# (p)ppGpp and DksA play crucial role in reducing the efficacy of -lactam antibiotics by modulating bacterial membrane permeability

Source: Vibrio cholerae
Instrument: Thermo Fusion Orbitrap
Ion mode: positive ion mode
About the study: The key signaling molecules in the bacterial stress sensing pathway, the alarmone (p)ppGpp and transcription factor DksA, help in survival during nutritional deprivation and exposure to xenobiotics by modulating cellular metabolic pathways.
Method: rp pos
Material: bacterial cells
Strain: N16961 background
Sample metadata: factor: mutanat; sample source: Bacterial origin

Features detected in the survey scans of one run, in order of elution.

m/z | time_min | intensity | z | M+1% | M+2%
104.0344 | 13.10 | 4.8e3 | - | - | -
267.1957 | 13.10 | 4.8e3 | - | - | -
194.1469 | 13.10 | 4.5e3 | - | - | -
167.0682 | 13.10 | 2.9e3 | - | - | -
183.1016 | 13.13 | 9.5e3 | - | - | -
332.2796 | 13.13 | 5.4e3 | - | - | -
165.1387 | 13.13 | 4.7e3 | - | - | -
144.1101 | 13.13 | 4.3e3 | - | - | -
144.1020 | 13.13 | 3.3e3 | - | - | -
179.1059 | 13.16 | 4.6e3 | - | - | -
450.1140 | 13.16 | 4.5e3 | - | - | -
151.0068 | 13.16 | 4.4e3 | - | - | -
177.1274 | 13.16 | 3.9e3 | - | - | -
153.0536 | 13.16 | 3.1e3 | - | - | -
148.9758 | 13.19 | 2.8e4 | - | - | -
594.1586 | 13.19 | 5.7e3 | - | - | -
267.2320 | 13.19 | 4.8e3 | - | - | -
280.0970 | 13.19 | 4.8e3 | - | - | -
129.0659 | 13.19 | 3.9e3 | - | - | -
145.0860 | 13.22 | 4.5e3 | - | - | -
299.1984 | 13.22 | 4.4e3 | - | - | -
197.1163 | 13.22 | 4.2e3 | - | - | -
270.2510 | 13.22 | 4.0e3 | - | - | -
118.0945 | 13.25 | 4.0e3 | - | - | -
195.1009 | 13.25 | 3.9e3 | - | - | -
141.0911 | 13.28 | 1.5e4 | - | - | -
115.0867 | 13.28 | 5.0e3 | - | - | -
137.0595 | 13.28 | 4.7e3 | - | - | -
217.1588 | 13.28 | 4.6e3 | - | - | -
465.1277 | 13.28 | 4.3e3 | - | - | -
274.9387 | 13.28 | 3.9e3 | - | - | -
159.9823 | 13.28 | 3.3e3 | - | - | -
115.0383 | 13.31 | 6.0e3 | - | - | -
181.0860 | 13.31 | 4.2e3 | - | - | -
129.0546 | 13.34 | 6.3e3 | - | - | -
392.2879 | 13.34 | 5.9e3 | - | - | -
257.2111 | 13.34 | 5.0e3 | - | - | -
207.2108 | 13.34 | 4.8e3 | - | - | -
229.1435 | 13.34 | 4.5e3 | - | - | -
464.1306 | 13.34 | 4.0e3 | - | - | -
289.2374 | 13.34 | 3.7e3 | - | - | -
293.2881 | 13.34 | 3.4e3 | - | - | -
131.0340 | 13.34 | 3.3e3 | - | - | -
165.0910 | 13.37 | 2.0e4 | - | - | -
150.1125 | 13.37 | 5.4e3 | - | - | -
238.0827 | 13.37 | 3.8e3 | - | - | -
253.1800 | 13.40 | 4.4e3 | - | - | -
118.9427 | 13.40 | 3.2e3 | - | - | -
129.0544 | 13.43 | 5.3e3 | - | - | -
129.0659 | 13.43 | 4.9e3 | - | - | -
146.9741 | 13.43 | 4.1e3 | - | - | -
201.1122 | 13.46 | 4.3e3 | - | - | -
161.1325 | 13.46 | 4.2e3 | - | - | -
129.1275 | 13.49 | 2.8e4 | - | - | -
250.2014 | 13.49 | 4.8e3 | - | - | -
252.1887 | 13.49 | 4.8e3 | - | - | -
173.0798 | 13.49 | 4.6e3 | - | - | -
469.0990 | 13.49 | 4.5e3 | - | - | -
115.0388 | 13.52 | 6.3e3 | - | - | -
83.0493 | 13.52 | 3.9e3 | - | - | -
137.0597 | 13.55 | 6.4e3 | - | - | -
187.0966 | 13.55 | 6.3e3 | - | - | -
431.0860 | 13.55 | 4.6e3 | - | - | -
521.1363 | 13.55 | 3.4e3 | - | - | -
137.0767 | 13.55 | 3.4e3 | - | - | -
159.1128 | 13.58 | 4.6e3 | - | - | -
186.1570 | 13.58 | 3.8e3 | - | - | -
129.0543 | 13.61 | 5.9e3 | - | - | -
131.9505 | 13.61 | 4.6e3 | - | - | -
143.9591 | 13.61 | 4.1e3 | - | - | -
173.9615 | 13.61 | 3.9e3 | - | - | -
272.2302 | 13.61 | 3.3e3 | - | - | -
152.9693 | 13.64 | 3.7e3 | - | - | -
141.0660 | 13.64 | 3.2e3 | - | - | -
236.2090 | 13.67 | 4.5e3 | - | - | -
247.2057 | 13.70 | 3.8e3 | - | - | -
225.1479 | 13.70 | 3.5e3 | - | - | -
195.1008 | 13.73 | 4.4e3 | - | - | -
251.2370 | 13.73 | 3.5e3 | - | - | -
107.0493 | 13.73 | 2.9e3 | - | - | -
203.1432 | 13.75 | 6.7e3 | - | - | -
166.9847 | 13.75 | 3.7e3 | - | - | -
148.9758 | 13.78 | 3.5e4 | - | - | -
194.1621 | 13.81 | 4.7e3 | - | - | -
348.3109 | 13.81 | 3.5e3 | - | - | -
617.1978 | 13.84 | 3.0e3 | - | - | -
165.0910 | 13.90 | 2.7e4 | - | - | -
